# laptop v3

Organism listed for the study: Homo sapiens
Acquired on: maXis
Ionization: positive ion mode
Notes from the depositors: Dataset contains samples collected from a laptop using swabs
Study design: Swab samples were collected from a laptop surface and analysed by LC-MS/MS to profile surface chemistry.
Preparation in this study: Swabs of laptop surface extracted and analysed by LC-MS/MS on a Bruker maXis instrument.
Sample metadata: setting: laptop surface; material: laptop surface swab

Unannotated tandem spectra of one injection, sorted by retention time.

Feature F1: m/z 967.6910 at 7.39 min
strong (>30%): 967.6905
medium (5-30%): 455.3494
weak (<5%): 137.1041 159.0813 161.0952 179.0704 189.1691 345.1528 377.3118 380.2609 433.2562 449.3228 450.3248 495.3557 538.3736 605.3594 629.4106 699.4796 963.6619 964.6716 965.6131 965.6697

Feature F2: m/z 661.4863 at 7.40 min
strong (>30%): 661.4858
weak (<5%): 125.0989 148.1184 171.1008 180.1550 189.9657 195.0089 211.0979 313.2719 331.1518 333.1729 347.2158 347.4210 362.2392 377.0953 393.1924 519.3369 541.9727 547.9703 590.4192 658.4265 659.4550

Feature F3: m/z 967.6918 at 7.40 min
strong (>30%): 967.6916
medium (5-30%): 449.3249
weak (<5%): 91.0576 151.0824 191.1761 203.1819 269.1535 275.1667 281.2896 363.2347 395.3210 450.3207 451.3300 455.3508 456.3592 809.5240 953.7566 963.6432 964.6183 965.4977 965.6094 965.6752

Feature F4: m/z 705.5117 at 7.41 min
strong (>30%): 705.5113
medium (5-30%): 107.0888 139.0763 139.1232 159.0687 197.1251 206.0920 326.1266 391.2642 403.2426 412.5086 463.2748 505.3890 519.3672 670.4662 686.4086 687.4509 703.4344 703.4771 703.4922 703.5025 703.5094

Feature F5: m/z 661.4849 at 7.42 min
strong (>30%): 661.4846
medium (5-30%): 477.3165 659.4462
weak (<5%): 67.0806 91.9363 123.0786 149.1292 175.0731 197.0838 199.1458 211.0901 213.1095 333.1657 335.1858 358.6631 409.1784 409.3761 419.2050 491.3789 505.3509 605.4044 658.4429

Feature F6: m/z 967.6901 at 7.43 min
strong (>30%): 967.6892
medium (5-30%): 505.3371 965.6670
weak (<5%): 164.1114 171.0954 182.8983 183.0974 228.1485 252.1403 263.1581 314.3234 329.1931 370.2107 373.8890 385.2088 567.3728 595.3574 637.9218 644.4879 851.4976 964.6058 965.6263

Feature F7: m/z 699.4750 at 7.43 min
strong (>30%): 699.4766
medium (5-30%): 226.9559 401.2261 697.4642 697.4825
weak (<5%): 109.1004 157.0923 163.1448 205.1223 270.7771 273.1877 283.1133 337.2076 381.1566 383.2165 419.2399 429.2665 542.4391 552.4804 645.8770 656.4290 696.4645

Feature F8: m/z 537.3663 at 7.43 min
strong (>30%): 99.0749 147.1107 149.0587 171.0850 183.1108 205.0084 209.0743 211.0609 222.8037 225.1093 226.2272 282.1271 309.2846 313.2720 336.2662 399.2203 471.3603 481.4732 526.2278 535.3093 535.3582 535.4055

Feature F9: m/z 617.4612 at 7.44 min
strong (>30%): 617.4595
medium (5-30%): 317.1705
weak (<5%): 123.0853 135.0904 152.1165 154.0923 182.1248 203.0034 211.1049 224.1208 243.2216 292.1822 293.1722 313.2704 317.2194 318.1784 319.1815 335.1844 426.3466 436.2538 601.8678 615.4207

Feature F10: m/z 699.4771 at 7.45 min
strong (>30%): 699.4760
medium (5-30%): 245.1410 401.2332 697.4673
weak (<5%): 119.0855 121.1034 134.9633 169.0417 171.1268 226.9563 227.1254 228.1281 362.9264 399.2406 427.2250 439.2369 445.2509 663.5843 679.4399 696.4584 696.9801 697.7239

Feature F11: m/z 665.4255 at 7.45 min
strong (>30%): 663.4624 665.4272
medium (5-30%): 151.0343 165.0197 183.0591 211.0922 225.2266 272.2157 295.1230 337.2525 365.1321 405.3149 409.1819 477.3549 491.3186 505.3483 506.3663 574.3767 659.4466 662.4033 662.4817 663.3658

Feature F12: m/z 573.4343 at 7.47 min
strong (>30%): 573.4346
weak (<5%): 95.0570 123.0854 135.0812 179.0943 181.1118 200.1576 225.1879 230.1626 251.0965 259.1408 301.1606 407.0303 433.2562 445.2504 455.2972 474.8080 476.0568 553.7064 571.3596 571.3916 571.4348

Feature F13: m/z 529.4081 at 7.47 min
strong (>30%): 529.4081
weak (<5%): 95.0861 134.1054 146.1084 147.1158 167.0774 173.0206 189.1639 203.1026 204.8436 234.1438 263.8847 312.7674 368.2089 391.3572 414.8586 449.3130 482.2814 484.9796 485.3641 527.3524 527.3970

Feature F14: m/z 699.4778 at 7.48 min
strong (>30%): 699.4756
medium (5-30%): 697.4694
weak (<5%): 133.0986 226.9506 226.9681 227.1314 229.1380 245.1417 297.1763 361.2430 389.2240 399.2390 401.2281 402.2322 414.3849 427.2397 483.3817 523.3676 637.4573 696.4568 696.4897 696.5351

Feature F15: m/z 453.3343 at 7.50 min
strong (>30%): 453.3347
medium (5-30%): 85.9896 103.0551 109.1015 117.0649 121.0990 149.1418 153.0844 171.1086 185.1347 187.1447 189.1666 201.1676 202.1685 214.8473 225.1580 239.1853 241.1823 255.2096 264.1529 315.0822 451.2752

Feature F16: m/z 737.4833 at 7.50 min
strong (>30%): 267.1183 393.2190 453.3329 735.4794 737.4797
medium (5-30%): 83.9531 91.0538 99.0513 227.1212 228.2029 245.2230 248.1620 254.1053 295.1811 343.1865 417.2477 437.2430 481.2494 489.3490 719.4897 733.5042 733.6204

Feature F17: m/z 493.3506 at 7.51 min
strong (>30%): 453.3328 454.3359 493.3518
medium (5-30%): 97.0625 107.0848 109.1047 121.1056 135.1228 165.0913 167.0722 195.1006 195.1200 209.1234 257.0650 261.1508 276.7953 311.2500 320.0859 347.2543 455.7641 491.3639 491.3988

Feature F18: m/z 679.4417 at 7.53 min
strong (>30%): 679.4406
medium (5-30%): 197.0795 227.1285 423.1976 491.3390 492.3390 505.3497 677.4252 677.4485
weak (<5%): 125.0921 173.1279 190.0974 198.0779 211.0949 312.2437 385.2328 424.2084 483.3615 505.2709 506.3541 675.4771 676.4691

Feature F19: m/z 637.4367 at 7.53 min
strong (>30%): 447.3202 448.3317 634.4470 635.4441 637.4390
medium (5-30%): 109.1068 133.1056 150.1389 161.0992 205.0929 206.1378 211.0885 227.0868 269.1504 270.1104 293.2064 327.1709 349.2101 449.3251 509.3871 576.3540 616.4495

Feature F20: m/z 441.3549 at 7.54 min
strong (>30%): 441.3545
medium (5-30%): 144.0946
weak (<5%): 131.0827 161.1267 175.0719 178.1320 189.1305 193.1332 231.1650 241.1665 243.1842 251.1844 252.1876 264.1202 271.1993 281.1226 321.2891 329.2832 373.4161 399.0693 409.3438 411.6847

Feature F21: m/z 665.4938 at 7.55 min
strong (>30%): 663.4722 665.4926
medium (5-30%): 145.1109 209.0768 211.1016 251.1321 277.2351 313.2822 317.1713 353.2347 354.2312 366.1317 405.1103 409.2578 494.4267 549.3634 593.3983 601.4550 661.4839 662.3677 662.4404 662.9336

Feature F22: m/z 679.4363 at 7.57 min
strong (>30%): 677.4584 679.4390
medium (5-30%): 57.0617 95.0868 143.0840 161.1340 197.0869 213.1175 251.1651 262.1522 365.2017 366.1997 367.2964 385.2267 419.2375 423.2180 491.3281 505.3416 594.4689 616.0673 633.4184 676.4556

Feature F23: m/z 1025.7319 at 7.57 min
strong (>30%): 1025.7284
medium (5-30%): 505.3467
weak (<5%): 105.0019 109.0607 163.0353 226.9513 277.1214 315.1589 319.1429 506.3624 533.3702 547.3859 561.3764 562.3813 589.4094 591.4376 596.4292 601.3638 713.4382 717.4691 1023.5994 1023.6967

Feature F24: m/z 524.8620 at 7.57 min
strong (>30%): 524.8615
medium (5-30%): 522.3896
weak (<5%): 119.0875 133.1031 191.0741 208.0602 225.1156 253.1428 268.2368 299.2220 336.2620 411.3412 461.7041 476.1378 483.3339 485.3517 486.0298 495.8995 519.7149 521.3797 523.1635 523.3562

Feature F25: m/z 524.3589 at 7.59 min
strong (>30%): 524.3613
weak (<5%): 95.0955 99.0451 157.0982 161.9403 163.1051 181.1228 210.1219 227.1221 249.1586 270.1684 320.8719 349.2499 349.2810 481.3679 483.3431 485.3589 486.3706 504.3445 507.3712 521.3755 522.3883

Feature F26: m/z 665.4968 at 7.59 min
strong (>30%): 665.4968
medium (5-30%): 92.9782 156.1550 183.1052 197.0492 199.1175 255.1569 313.2715 336.1913 345.2036 353.2310 409.2564 411.1921 541.4219 547.3335 548.3541 581.3976 662.3550 662.4678 662.9272 663.3599 663.4592

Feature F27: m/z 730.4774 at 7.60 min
strong (>30%): 728.4960 730.4733
medium (5-30%): 171.0964 209.1209 227.1292 245.1394 291.2238 355.2025 401.2243 433.1953 453.2460 471.2555 472.2542 475.2995 483.3671 491.3755 524.3721 665.4876 666.4780 691.4751 709.4912 727.5149

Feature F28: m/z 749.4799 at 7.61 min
strong (>30%): 749.4822
medium (5-30%): 93.8585 129.0754 226.9184 227.1240 267.1194 404.2509 405.3036 437.2193 493.2381 494.2362 495.2342 505.3436 561.3727 562.3834 629.4539 679.4441 731.4554 746.4646 746.5098 747.4755 747.5207

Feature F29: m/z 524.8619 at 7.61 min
strong (>30%): 524.8624
medium (5-30%): 329.2359 387.2466 388.2472 521.3670 522.3568 522.3932
weak (<5%): 100.1187 161.0962 190.0941 196.2211 208.1090 223.0934 320.3662 353.2712 378.2229 379.2368 379.2678 385.1341 463.3722 484.3512 505.3524

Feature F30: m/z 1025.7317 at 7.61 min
strong (>30%): 1025.7324
medium (5-30%): 217.1145
weak (<5%): 212.0924 231.1042 239.2400 248.1489 289.8273 295.7170 441.3472 463.3080 505.3426 508.5556 514.3480 633.4741 701.4197 715.4758 761.5024 822.5875 1021.6806 1022.6588 1022.7084 1023.7150

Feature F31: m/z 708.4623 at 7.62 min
strong (>30%): 705.3845 705.4894 706.4698 708.4664
medium (5-30%): 99.8920 108.0848 133.1029 305.1284 306.1609 365.1405 365.2519 370.2408 384.7361 415.2539 453.2484 497.3753 699.4041 704.4760 705.4529 705.5630 705.8115 706.3874

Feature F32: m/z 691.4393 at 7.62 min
strong (>30%): 505.3469 691.4417
medium (5-30%): 125.0955 171.1008 193.0877 209.0803 210.0829 211.0936 409.2557 435.2022 436.2063 437.2211 503.3339 504.3321 506.3538 687.4524 687.9595 688.4574 688.4941 689.4601
weak (<5%): 179.0672 688.4818

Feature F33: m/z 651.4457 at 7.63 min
strong (>30%): 649.4207 649.4445 649.4559 651.4405
medium (5-30%): 109.1066 197.0762 223.0978 266.1407 395.2085 461.3417 463.3297 465.3800 477.3528 478.3608 479.3638 491.3339 505.3415 585.4130 586.4171 589.3638 631.4117 648.4509

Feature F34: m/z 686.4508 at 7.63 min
strong (>30%): 686.4515
medium (5-30%): 52.0443 547.3601 683.4438 683.5007 684.4588 684.9507
weak (<5%): 105.0754 171.1344 227.1300 259.1636 275.2092 319.2571 358.1548 415.2916 507.3539 541.3102 569.2880 601.4183 653.4683 682.4807 682.9231

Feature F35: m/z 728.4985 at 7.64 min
strong (>30%): 728.4984
medium (5-30%): 387.2477 725.5016
weak (<5%): 227.1260 228.1368 277.8348 285.0661 305.1230 335.2532 377.2352 401.2222 405.2202 447.2325 451.2293 455.3136 471.2524 483.3748 484.3629 659.4663 672.4248 726.4716 726.8688

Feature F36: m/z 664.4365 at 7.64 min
strong (>30%): 664.4373
medium (5-30%): 409.2530 660.4741 661.3572 661.4670 662.4241 662.4632
weak (<5%): 155.0959 179.0674 211.0933 265.1586 321.1822 354.2366 413.2037 419.2407 449.3440 581.3887 610.0811 621.4253 649.9717 661.5322 662.3698

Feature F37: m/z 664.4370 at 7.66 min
strong (>30%): 664.4370
medium (5-30%): 211.0964 661.4543 662.4520
weak (<5%): 111.1128 226.9471 265.1405 267.1635 300.1829 302.1569 303.2259 325.2075 349.2689 351.2102 390.2205 400.2897 406.2597 420.2477 497.3803 575.4296 577.4157 661.3537

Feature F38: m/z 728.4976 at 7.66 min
strong (>30%): 728.4940
medium (5-30%): 227.1276 725.4906 726.4919
weak (<5%): 183.0919 198.1620 242.1557 268.1232 278.2567 339.1676 346.1741 399.2166 401.2203 402.2248 429.2620 483.3740 523.3077 671.4212 724.4984 725.5290 725.5930 726.5863

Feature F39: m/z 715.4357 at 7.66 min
strong (>30%): 233.0771 459.2001 527.3311 715.4397
medium (5-30%): 125.0975 163.1117 215.0750 289.1031 401.2239 401.2690 415.2682 417.2284 433.2762 477.3560 527.4054 528.3265 529.3296 531.3651 654.9443 679.4338 712.4850 713.4812

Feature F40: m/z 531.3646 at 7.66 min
strong (>30%): 531.3625
medium (5-30%): 97.0623 121.1032 151.1197 159.9727 181.1356 182.2346 189.1551 199.1093 201.0924 205.1251 207.0950 223.0976 239.8496 249.1052 296.2613 305.1709 389.1371 420.8047 475.8304 529.2792 529.3904

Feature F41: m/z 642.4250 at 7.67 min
strong (>30%): 642.4234
medium (5-30%): 317.1709 639.4457
weak (<5%): 227.1313 228.1304 261.1039 274.1875 280.1520 283.1533 294.2351 295.2380 343.2264 345.1891 349.2697 451.3632 477.3192 478.3235 584.3868 612.3522 623.5238 623.9708 640.4546

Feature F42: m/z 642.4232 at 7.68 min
strong (>30%): 642.4223
medium (5-30%): 317.1717 318.1742 472.2656 639.4532
weak (<5%): 111.0823 171.1149 212.1213 315.1541 345.2054 453.3524 477.3124 485.3636 537.2640 573.3761 575.4114 584.3825 586.3969 639.4178 640.3594 640.3750 640.4517

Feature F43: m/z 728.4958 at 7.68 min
strong (>30%): 728.4944
medium (5-30%): 415.2734
weak (<5%): 148.1833 151.0339 191.1841 295.2281 329.2361 346.1624 357.1501 401.2486 402.2260 427.2354 503.3400 546.8522 642.5143 663.4732 692.4216 692.4582 725.4811 725.8386 725.9672 726.4785

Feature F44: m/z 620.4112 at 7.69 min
strong (>30%): 620.4092
medium (5-30%): 617.4342 618.4270 618.4770
weak (<5%): 125.1008 159.1235 181.0826 184.0697 195.0744 211.8607 269.0353 302.1954 334.2048 347.2537 361.1997 367.2107 415.2773 423.2961 441.3541 469.3152 604.4649 618.7057

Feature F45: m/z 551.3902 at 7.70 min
strong (>30%): 211.0940 549.3798 551.3922
medium (5-30%): 95.0821 147.0818 159.0836 159.1310 209.0790 211.1409 212.1013 267.2630 268.1623 299.1606 307.1898 337.3281 341.2983 342.3024 377.1914 390.3934 506.2941 507.3685 513.0820

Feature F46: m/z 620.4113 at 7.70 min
strong (>30%): 620.4106
medium (5-30%): 617.4461 618.4374
weak (<5%): 118.1281 161.1570 232.1304 295.1925 317.1642 333.1725 356.6923 361.1931 363.2115 367.2067 368.1283 398.3771 449.3248 450.3332 461.3502 521.3866 546.9600 551.3776 552.4073

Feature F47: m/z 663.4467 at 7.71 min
strong (>30%): 663.4495
medium (5-30%): 209.0781 209.1059 211.0989 319.1815 336.1422 361.2095 407.2040 408.2118 409.2102 477.3589 480.3785 483.3556 503.3351 504.3326 549.4288 559.4054 583.5820 598.4034 619.4719 631.6439 661.4651

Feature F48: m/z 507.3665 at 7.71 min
strong (>30%): 505.3483 507.3681
medium (5-30%): 95.0840 105.0795 125.0543 183.0946 187.1503 195.0989 207.1408 209.0139 226.9666 229.1510 249.1369 251.1263 253.1485 263.1322 272.9771 296.0115 307.1584 467.3587 504.3496 505.3897

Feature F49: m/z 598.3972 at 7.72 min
strong (>30%): 598.3976
weak (<5%): 121.0661 134.9633 151.0856 159.0790 208.1725 253.1867 275.1615 276.1716 290.1123 301.1745 391.2822 406.3843 442.9160 457.7527 531.3542 533.3649 535.4094 562.3682 595.4058 596.3944 596.4435

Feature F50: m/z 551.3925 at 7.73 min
strong (>30%): 549.3802 551.3912
medium (5-30%): 211.0934
weak (<5%): 99.0414 159.0812 161.0536 181.1385 183.1082 187.1559 203.1082 209.0796 220.9703 267.1216 306.0932 327.2119 341.3059 363.2927 424.6975 523.0944 547.9003 548.4129 548.8036

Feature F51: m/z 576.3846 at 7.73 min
strong (>30%): 576.3873
medium (5-30%): 507.3680 573.3746 574.3705 574.4088
weak (<5%): 127.0750 144.0852 181.0796 233.0742 234.0737 264.1754 289.1043 317.1779 321.1667 376.1921 401.1220 477.3807 481.3557 490.4688 539.2769 568.6575 574.6863

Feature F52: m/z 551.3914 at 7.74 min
strong (>30%): 551.3934
medium (5-30%): 211.0937 298.3393 548.4012 549.3734
weak (<5%): 97.9893 112.9663 137.0807 138.0977 155.0712 164.9021 181.0635 186.0882 212.1101 235.1214 263.0066 286.1865 341.3018 353.3765 371.8885 419.2240 447.2538

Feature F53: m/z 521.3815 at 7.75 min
strong (>30%): 521.3785
medium (5-30%): 209.1128 265.1406 455.3410 519.3688
weak (<5%): 93.0685 95.0821 128.1082 151.0709 161.1142 167.8080 191.1789 210.1453 214.9024 226.9517 239.1280 249.1150 263.1274 314.2755 327.2766 335.2570 427.1638

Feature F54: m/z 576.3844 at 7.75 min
strong (>30%): 576.3840
medium (5-30%): 233.0762 573.3848 574.3856
weak (<5%): 166.0891 187.1504 208.1180 217.1236 217.1910 221.9794 234.0767 297.0595 317.1736 321.1671 341.3063 349.3062 365.3105 505.3434 506.7643 507.3651 574.0093 574.6432

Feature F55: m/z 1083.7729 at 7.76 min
strong (>30%): 1083.7765
weak (<5%): 109.0672 171.0642 201.1094 226.9460 275.0939 277.2220 284.2219 507.3629 513.3328 549.3777 551.3914 552.3992 560.3726 579.4230 632.4341 633.4709 663.3533 674.8035 717.3308 1075.1495 1081.7240

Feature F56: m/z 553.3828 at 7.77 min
strong (>30%): 553.3817
medium (5-30%): 551.3901
weak (<5%): 148.0408 149.0927 158.9642 164.1165 171.1098 213.1133 271.1273 279.1523 315.2654 381.3041 459.3024 487.2896 525.5483 525.8538 550.0385 550.3810 550.4255 550.6516 550.7197 551.4993

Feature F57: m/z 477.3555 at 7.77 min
strong (>30%): 477.3527
medium (5-30%): 99.0690 125.0600 153.0614 168.1430 185.0236 221.1121 221.1564 233.0524 235.1238 305.1648 307.1724 311.1830 366.1927 379.3109 411.1523 417.3008 431.3455 461.3503 474.3585 475.3603 475.5134

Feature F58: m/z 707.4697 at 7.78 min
strong (>30%): 707.4673
medium (5-30%): 108.0912 167.1080 211.0917 239.2290 241.1456 251.1119 284.8793 314.1964 319.1663 359.0963 365.1368 377.2289 448.2722 451.2417 505.3457 521.3617 666.4852 703.4894 704.4831 704.5157 705.4846

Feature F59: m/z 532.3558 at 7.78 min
strong (>30%): 532.3580
medium (5-30%): 529.3766
weak (<5%): 175.1140 181.8429 190.9562 249.0999 251.1264 261.1072 275.1334 277.1789 278.1412 293.1719 315.2230 326.8269 371.6775 379.2411 489.3681 491.3647 492.4258 507.3193 515.3007 517.5556

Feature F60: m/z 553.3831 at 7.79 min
strong (>30%): 553.3824
medium (5-30%): 551.3895
weak (<5%): 100.0791 125.1100 148.8428 163.1133 193.0837 261.1492 295.1434 301.2148 332.1187 367.3088 391.2777 443.3000 488.3441 489.3354 503.2030 503.9572 539.6233 548.1721 550.7076 551.6444

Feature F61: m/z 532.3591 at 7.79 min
strong (>30%): 532.3564
medium (5-30%): 277.1412
weak (<5%): 109.0632 157.0786 174.1340 195.0616 257.0681 268.2082 277.1831 333.1232 356.2121 368.7584 369.0793 375.2517 380.4351 395.0004 489.3289 509.5033 517.4339 529.3906 530.3417 530.4351

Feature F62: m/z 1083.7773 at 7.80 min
strong (>30%): 1083.7742
medium (5-30%): 226.9539 1081.7578
weak (<5%): 147.9925 274.0956 356.2721 427.2298 430.9194 483.3473 491.3677 493.2473 541.1673 547.3326 575.4383 577.3983 589.3982 590.3804 619.4122 646.4789 655.3420 1071.6515 1079.6884

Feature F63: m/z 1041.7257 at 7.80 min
strong (>30%): 1041.7206
medium (5-30%): 148.1159 163.0789 226.9477 227.9550 244.9272 395.6804 489.3685 573.4152 575.3935 576.4014 579.4102 605.4342 660.9282 671.0892 960.2218 1017.0135 1037.6869 1037.7797 1038.6506 1039.6500 1039.6963
